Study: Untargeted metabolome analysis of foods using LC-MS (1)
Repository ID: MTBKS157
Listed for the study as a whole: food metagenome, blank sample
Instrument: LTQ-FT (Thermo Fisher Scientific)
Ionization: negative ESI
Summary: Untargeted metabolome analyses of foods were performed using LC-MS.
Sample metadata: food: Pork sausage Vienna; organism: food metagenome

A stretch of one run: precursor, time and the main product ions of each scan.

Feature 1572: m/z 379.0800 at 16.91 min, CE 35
strong (>30%): 160.949 341.136
medium (5-30%): 178.909 217.088 262.910 280.844 342.137 343.168
weak (<5%): 112.898 143.078 162.126 179.959 199.023 221.015 263.725 310.893 361.004

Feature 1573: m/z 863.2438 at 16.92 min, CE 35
strong (>30%): 827.224
medium (5-30%): 485.177 502.884 545.207 587.250 605.137 665.030 707.350 749.199
weak (<5%): 341.092 383.221 443.208 767.137

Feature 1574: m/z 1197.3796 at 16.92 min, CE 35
strong (>30%): 1115.718

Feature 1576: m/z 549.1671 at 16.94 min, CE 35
strong (>30%): 503.080
medium (5-30%): 340.979 443.061
weak (<5%): 161.001 369.232

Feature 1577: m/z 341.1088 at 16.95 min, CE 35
strong (>30%): 179.004
medium (5-30%): 112.938 118.958 130.919 142.903 160.940 225.120 250.936 280.972 283.100 305.042
weak (<5%): 100.853 148.956 212.931 256.841 263.130 272.896 322.941

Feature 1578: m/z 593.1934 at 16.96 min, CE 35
strong (>30%): 503.264
medium (5-30%): 340.790 424.985 442.938
weak (<5%): 251.207 280.718 383.138 473.254 547.214 556.839

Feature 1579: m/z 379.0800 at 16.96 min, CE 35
strong (>30%): 161.014 341.126
medium (5-30%): 179.014 217.048 263.014 280.997 342.133 343.215
weak (<5%): 142.843 162.083 221.029 250.888 258.980 289.063

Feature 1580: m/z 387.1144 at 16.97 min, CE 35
strong (>30%): 341.209
medium (5-30%): 297.277
weak (<5%): 161.079 225.127 318.991 369.102

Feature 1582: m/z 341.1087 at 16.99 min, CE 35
strong (>30%): 179.004
medium (5-30%): 101.031 112.928 118.986 131.061 142.995 161.002 225.211 280.947 283.031 305.085 323.186
weak (<5%): 114.960 124.963 148.900 159.116 251.124 256.796 267.099 272.964

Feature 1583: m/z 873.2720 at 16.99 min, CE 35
strong (>30%): 530.283 531.454 545.231 827.149 834.895
medium (5-30%): 351.427 472.348 500.883 628.381 662.955 683.321 702.877 783.141 813.116 837.241

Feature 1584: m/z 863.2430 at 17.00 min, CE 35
strong (>30%): 827.236
medium (5-30%): 485.167 545.314 605.044 665.208 707.248 749.155
weak (<5%): 383.188 503.034 587.260 664.603 767.092

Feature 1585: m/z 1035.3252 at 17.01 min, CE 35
strong (>30%): 559.224

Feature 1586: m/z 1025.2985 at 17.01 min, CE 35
strong (>30%): 989.225
medium (5-30%): 485.042 647.341 665.067 707.117 767.097 826.848 827.591 869.384 911.253
weak (<5%): 503.145 545.340 749.275 929.118

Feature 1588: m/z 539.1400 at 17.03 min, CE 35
strong (>30%): 503.212
medium (5-30%): 160.999 179.043 196.937 280.938 341.012 383.283 425.026 443.017
weak (<5%): 221.043 263.064 479.079

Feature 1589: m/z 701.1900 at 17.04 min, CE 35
strong (>30%): 665.232
medium (5-30%): 340.999 383.245 425.067 442.955 503.116 545.253 587.153 605.138

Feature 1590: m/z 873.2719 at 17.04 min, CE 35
strong (>30%): 267.153 619.298 663.133 693.040 783.236 798.903 810.244
medium (5-30%): 351.142 440.689 502.740 668.376 742.028 755.305 854.882

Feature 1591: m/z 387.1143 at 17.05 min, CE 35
strong (>30%): 341.219
medium (5-30%): 297.108
weak (<5%): 161.113 225.118

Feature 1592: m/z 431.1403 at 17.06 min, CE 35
strong (>30%): 341.166
medium (5-30%): 160.954 178.938
weak (<5%): 262.904 280.846 370.982

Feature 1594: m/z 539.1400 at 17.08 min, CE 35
strong (>30%): 503.219
medium (5-30%): 160.962 179.006 197.071 341.072 383.274 425.119 443.097
weak (<5%): 221.098 262.991 281.089 493.040

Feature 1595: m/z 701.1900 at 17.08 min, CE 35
strong (>30%): 665.335
medium (5-30%): 341.084 383.257 425.047 443.005 503.049 545.299 587.253 605.056
weak (<5%): 221.245

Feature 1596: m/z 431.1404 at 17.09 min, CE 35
strong (>30%): 341.145
medium (5-30%): 161.066
weak (<5%): 179.042 281.086

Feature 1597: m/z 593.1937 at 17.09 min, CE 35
strong (>30%): 503.149
medium (5-30%): 341.082 425.034 442.961
weak (<5%): 179.029 250.924 281.053 340.419 383.113 473.050 533.039

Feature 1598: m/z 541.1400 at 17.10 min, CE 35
strong (>30%): 503.249
medium (5-30%): 161.038 179.014 280.906 340.982 383.271 424.835 425.771 442.959 504.225 505.296
weak (<5%): 198.941 221.008 263.012 306.335 341.914 379.065 384.354 427.142 443.977 450.911 494.867

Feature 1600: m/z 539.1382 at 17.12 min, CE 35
strong (>30%): 503.199
medium (5-30%): 161.007 178.975 280.904 340.943 383.227 425.040 443.072
weak (<5%): 196.943 221.110 262.966 323.167 485.075

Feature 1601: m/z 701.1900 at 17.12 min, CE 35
strong (>30%): 665.303
medium (5-30%): 340.967 383.192 425.077 443.118 503.211 545.271 587.209 605.006
weak (<5%): 221.141 502.602

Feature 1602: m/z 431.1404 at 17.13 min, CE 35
strong (>30%): 341.209
medium (5-30%): 160.997 178.970
weak (<5%): 281.041 412.864

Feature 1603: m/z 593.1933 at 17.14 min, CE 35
strong (>30%): 503.321
medium (5-30%): 280.918 340.991 425.047 442.977 473.115 557.174
weak (<5%): 178.962 383.201 531.855 547.037

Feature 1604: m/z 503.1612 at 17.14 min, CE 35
strong (>30%): 323.119
medium (5-30%): 161.084 178.918 245.112 295.019 341.279 391.148 425.209 456.994 484.534 485.217
weak (<5%): 221.215 263.032 276.849 337.026 340.658 387.065 396.776 429.021 442.731 445.361 466.967

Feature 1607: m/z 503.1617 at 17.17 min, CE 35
strong (>30%): 323.199
medium (5-30%): 179.040 280.990 341.252 375.244 425.204 445.705 456.997 467.197
weak (<5%): 160.888 221.084 245.122 263.182 277.054 311.005 383.128 395.068 428.943 446.743 469.492 485.370

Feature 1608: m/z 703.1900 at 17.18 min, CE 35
strong (>30%): 665.289 666.326
medium (5-30%): 340.928 383.205 425.048 442.881 545.308 547.197 587.164 588.141 605.007 606.017 667.244
weak (<5%): 426.119 444.361 502.511 503.129 503.844 504.849 546.460 607.081 647.120

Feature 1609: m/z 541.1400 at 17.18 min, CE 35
strong (>30%): 503.168 504.207
medium (5-30%): 161.006 178.939 198.971 341.001 383.197 425.116 426.023 442.924 505.219
weak (<5%): 179.903 220.965 262.832 281.338 341.927 343.055 379.074 427.067 443.945 483.310 495.004

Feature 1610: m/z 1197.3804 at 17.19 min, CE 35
strong (>30%): 596.562

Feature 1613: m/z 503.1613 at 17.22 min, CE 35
strong (>30%): 323.164
medium (5-30%): 160.942 178.780 220.974 336.991 340.966 387.043 424.985 457.036 465.237 467.102
weak (<5%): 262.876 281.229 295.144 328.015 377.042 430.837 442.916 445.015 451.139

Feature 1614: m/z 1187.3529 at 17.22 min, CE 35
strong (>30%): 1151.313
medium (5-30%): 647.316 767.055 827.117 869.542 911.161 929.125 989.210 1031.307 1073.314
weak (<5%): 485.292 665.274 707.551 791.184 809.194

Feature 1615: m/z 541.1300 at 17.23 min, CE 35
strong (>30%): 503.248 504.320
medium (5-30%): 160.971 179.072 198.972 221.096 280.816 281.851 341.094 342.126 383.178 384.082 425.057 426.087 443.219 480.956 505.309
weak (<5%): 262.836 420.997 427.183 444.146 522.860

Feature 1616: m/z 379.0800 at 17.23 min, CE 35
strong (>30%): 341.111
medium (5-30%): 161.018 178.950 216.948 262.917 280.941 342.137 343.188
weak (<5%): 142.968 161.951 221.084 251.077 259.122 266.992

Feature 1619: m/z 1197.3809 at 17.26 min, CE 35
strong (>30%): 841.837 943.034 975.653
medium (5-30%): 1015.774 1152.520 1177.431

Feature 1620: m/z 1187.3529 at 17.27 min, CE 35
strong (>30%): 826.886 989.118 1151.345
medium (5-30%): 485.029 647.288 767.185 827.503 869.323 928.858 1031.230 1073.385 1167.857
weak (<5%): 665.297 707.234 749.078 791.171 809.337 910.958 911.685 1091.607 1112.906

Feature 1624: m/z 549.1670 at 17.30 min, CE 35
strong (>30%): 503.078
medium (5-30%): 341.042 442.958
weak (<5%): 161.069

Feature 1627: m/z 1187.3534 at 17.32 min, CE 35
strong (>30%): 1151.293
medium (5-30%): 647.353 665.203 707.280 766.961 809.373 826.921 867.606 869.344 911.271 929.184 989.114 1031.520 1073.084 1091.376
weak (<5%): 424.479 485.303 767.679 827.559 923.162 1133.562

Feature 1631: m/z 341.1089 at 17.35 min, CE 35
strong (>30%): 179.000
medium (5-30%): 118.890 130.940 143.032 160.999 225.092 251.027 282.943
weak (<5%): 100.934 148.869 229.017 272.996 281.084 296.971 305.059 323.182 324.242

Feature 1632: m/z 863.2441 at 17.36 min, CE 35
strong (>30%): 827.267
medium (5-30%): 665.171
weak (<5%): 503.038 587.077 605.021 707.247 749.121

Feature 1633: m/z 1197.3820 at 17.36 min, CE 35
strong (>30%): 1064.982

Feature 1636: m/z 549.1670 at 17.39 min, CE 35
strong (>30%): 503.050
medium (5-30%): 341.065 442.896
weak (<5%): 161.095 425.094

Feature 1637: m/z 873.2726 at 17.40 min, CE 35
strong (>30%): 369.324 663.225 665.086 782.223 789.157 826.865 854.162 855.012
medium (5-30%): 309.160 604.576 647.174 703.219 711.433 718.527 736.516 745.170

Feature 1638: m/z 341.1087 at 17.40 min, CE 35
strong (>30%): 178.979
medium (5-30%): 100.943 112.958 119.006 130.921 142.998 160.977 225.116 272.861 283.006 305.039
weak (<5%): 251.109 267.235 281.006 322.843

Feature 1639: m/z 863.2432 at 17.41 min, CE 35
strong (>30%): 827.379
medium (5-30%): 665.145
weak (<5%): 545.331 587.089 605.190 707.327 749.220

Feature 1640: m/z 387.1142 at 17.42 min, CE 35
strong (>30%): 341.131
medium (5-30%): 297.116
weak (<5%): 160.919 225.068

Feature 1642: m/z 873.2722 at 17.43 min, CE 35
strong (>30%): 530.308 663.326
medium (5-30%): 620.794 667.128 774.689 783.009 813.723

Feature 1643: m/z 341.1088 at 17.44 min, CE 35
strong (>30%): 178.975
medium (5-30%): 112.940 118.944 143.049 160.982 228.986 272.951 280.945 323.047
weak (<5%): 147.048 149.017 208.890 225.152 251.089 283.150 305.076

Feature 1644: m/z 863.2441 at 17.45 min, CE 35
strong (>30%): 827.252
medium (5-30%): 665.132
weak (<5%): 503.076 545.448 605.090 707.219 749.158

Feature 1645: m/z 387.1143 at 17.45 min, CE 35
strong (>30%): 341.183
medium (5-30%): 160.943 225.037 297.182
weak (<5%): 322.753 368.960

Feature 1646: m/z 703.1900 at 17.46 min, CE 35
strong (>30%): 545.244 587.137 665.269 666.164
medium (5-30%): 263.199 340.996 383.157 424.966 426.152 443.039 502.986 504.163 547.121 588.292 605.093 606.040 667.233
weak (<5%): 283.088 341.965 444.106 546.347 635.258

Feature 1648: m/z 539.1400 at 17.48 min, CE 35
strong (>30%): 425.169 503.297
medium (5-30%): 161.085 179.025 221.081 280.897 341.036 383.245 442.931
weak (<5%): 197.019 262.917 323.144 479.057

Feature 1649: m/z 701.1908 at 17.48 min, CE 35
strong (>30%): 665.340
medium (5-30%): 341.051 383.186 425.094 442.909 502.920 545.276 587.223 605.022

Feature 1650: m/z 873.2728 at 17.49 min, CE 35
strong (>30%): 309.125 395.135 663.305 684.967 702.907 804.391 810.917 827.131 835.153
medium (5-30%): 369.371 662.524 853.214

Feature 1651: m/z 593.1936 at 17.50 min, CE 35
strong (>30%): 503.200
medium (5-30%): 281.021 341.070 425.146 443.031 532.922 557.232
weak (<5%): 178.986 251.026 262.964 383.248 473.198 484.979 535.112 547.066

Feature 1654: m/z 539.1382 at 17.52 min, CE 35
strong (>30%): 425.078 503.258
medium (5-30%): 160.929 179.049 221.071 281.041 341.044 383.259 442.994
weak (<5%): 197.060 262.867 323.183

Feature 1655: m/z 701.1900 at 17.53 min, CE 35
strong (>30%): 587.238 665.332
medium (5-30%): 341.038 383.268 425.136 442.924 503.055 545.269 605.038
weak (<5%): 280.891

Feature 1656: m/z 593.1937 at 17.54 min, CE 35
strong (>30%): 503.163
medium (5-30%): 280.930 341.033 383.197 425.071 442.915 557.232
weak (<5%): 179.035 473.210 532.976
